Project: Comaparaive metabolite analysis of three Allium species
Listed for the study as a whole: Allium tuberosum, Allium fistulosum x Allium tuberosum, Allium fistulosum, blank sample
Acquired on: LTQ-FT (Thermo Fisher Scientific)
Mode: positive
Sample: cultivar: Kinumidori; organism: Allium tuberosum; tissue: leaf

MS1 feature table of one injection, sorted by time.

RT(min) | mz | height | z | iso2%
50.09 | 464.139 | 3.7e4 | - | -
50.09 | 1123.721 | 2.5e4 | - | -
50.09 | 554.187 | 1.5e4 | - | -
50.09 | 628.210 | 1.5e4 | - | -
50.12 | 464.125 | 1.9e4 | - | -
50.14 | 1389.844 | 6.7e4 | 1 | -
50.14 | 633.418 | 3.0e4 | - | -
50.14 | 537.160 | 2.1e4 | - | -
50.14 | 553.264 | 1.7e4 | - | -
50.14 | 615.395 | 1.7e4 | - | -
50.17 | 781.543 | 6.2e4 | - | -
50.17 | 539.148 | 4.7e4 | - | -
50.17 | 613.168 | 4.1e4 | 1 | -
50.17 | 1139.698 | 3.2e4 | - | -
50.17 | 810.438 | 2.6e4 | - | -
50.19 | 638.442 | 5.7e4 | 1 | -
50.19 | 1242.702 | 1.8e4 | - | -
50.19 | 1254.545 | 1.5e4 | - | -
50.22 | 826.527 | 5.7e4 | 1 | -
50.22 | 1366.854 | 2.2e4 | - | -
50.22 | 540.940 | 1.8e4 | - | -
50.22 | 609.241 | 1.5e4 | - | -
50.24 | 309.998 | 3.5e4 | - | -
50.27 | 616.410 | 4.1e4 | - | -
50.27 | 610.297 | 3.6e4 | - | -
50.27 | 556.444 | 2.3e4 | - | -
50.27 | 628.186 | 2.2e4 | - | -
50.27 | 938.292 | 1.6e4 | - | -
50.29 | 782.547 | 2.2e4 | - | -
50.32 | 784.481 | 4.1e4 | 1 | -
50.32 | 619.428 | 2.1e4 | 1 | -
50.32 | 1140.701 | 2.1e4 | - | -
50.35 | 618.432 | 1.8e4 | - | -
50.37 | 1209.709 | 3.0e4 | 1 | -
50.37 | 249.207 | 2.1e4 | - | -
50.40 | 601.417 | 5.5e4 | 1 | -
50.40 | 1380.986 | 2.6e4 | 1 | -
50.40 | 810.388 | 1.6e4 | - | -
50.42 | 1110.633 | 2.7e4 | 2 | -
50.42 | 521.138 | 2.6e4 | - | -
50.45 | 378.029 | 6.9e4 | - | -
50.45 | 380.029 | 2.8e4 | - | -
50.47 | 463.139 | 3.2e4 | - | -
50.47 | 537.160 | 2.0e4 | - | -
50.50 | 308.001 | 4.2e4 | - | -
50.50 | 1092.847 | 4.1e4 | 1 | -
50.50 | 371.102 | 3.1e4 | - | -
50.50 | 512.418 | 2.6e4 | - | -
50.52 | 600.423 | 1.9e4 | - | -
50.52 | 519.132 | 1.9e4 | - | -
50.55 | 557.174 | 1.6e4 | - | -
50.55 | 758.556 | 1.5e4 | - | -
50.57 | 1139.623 | 6.0e4 | - | -
50.57 | 585.454 | 2.2e4 | - | -
50.57 | 594.158 | 2.1e4 | - | -
50.60 | 235.182 | 1.0e5 | - | -
50.62 | 583.417 | 4.8e4 | 1 | -
50.62 | 747.509 | 2.0e4 | - | -
50.62 | 743.196 | 1.9e4 | - | -
50.65 | 764.536 | 2.2e4 | - | -
50.68 | 309.998 | 4.4e4 | - | -
50.70 | 468.391 | 1.9e4 | - | -
50.70 | 1111.638 | 1.7e4 | - | -
50.75 | 376.045 | 7.2e4 | - | -
50.75 | 380.029 | 2.7e4 | - | -
50.75 | 376.049 | 2.7e4 | - | -
50.78 | 1142.667 | 3.2e4 | - | -
50.78 | 382.030 | 3.2e4 | - | -
50.78 | 818.919 | 1.6e4 | - | -
50.80 | 612.169 | 4.2e4 | - | -
50.80 | 537.160 | 2.4e4 | - | -
50.80 | 1000.294 | 1.7e4 | - | -
50.80 | 614.487 | 1.5e4 | - | -
50.83 | 593.160 | 4.5e4 | - | -
50.83 | 1254.547 | 1.8e4 | - | -
50.83 | 1012.312 | 1.7e4 | - | -
50.86 | 667.180 | 9.4e4 | - | -
50.86 | 781.543 | 3.7e4 | - | -
50.86 | 1094.245 | 1.9e4 | - | -
50.86 | 629.206 | 1.7e4 | - | -
50.86 | 704.227 | 1.5e4 | - | -
50.88 | 1140.701 | 2.4e4 | - | -
50.88 | 438.380 | 2.1e4 | - | -
50.88 | 1132.748 | 1.8e4 | - | -
50.88 | 630.204 | 1.8e4 | - | -
50.88 | 773.524 | 1.7e4 | - | -
50.88 | 702.231 | 1.7e4 | - | -
50.96 | 610.296 | 3.8e4 | - | -
50.96 | 607.267 | 2.6e4 | - | -
50.96 | 641.574 | 2.1e4 | - | -
50.96 | 812.424 | 1.7e4 | - | -
50.96 | 889.239 | 1.6e4 | - | -
50.98 | 1140.626 | 3.4e4 | - | -
50.98 | 779.233 | 1.8e4 | - | -
51.01 | 553.598 | 1.8e4 | - | -
51.03 | 381.036 | 5.2e4 | - | -
51.03 | 763.982 | 2.3e4 | - | -
51.06 | 236.185 | 1.1e5 | - | -
51.06 | 378.029 | 5.2e4 | - | -
51.06 | 374.204 | 2.4e4 | - | -
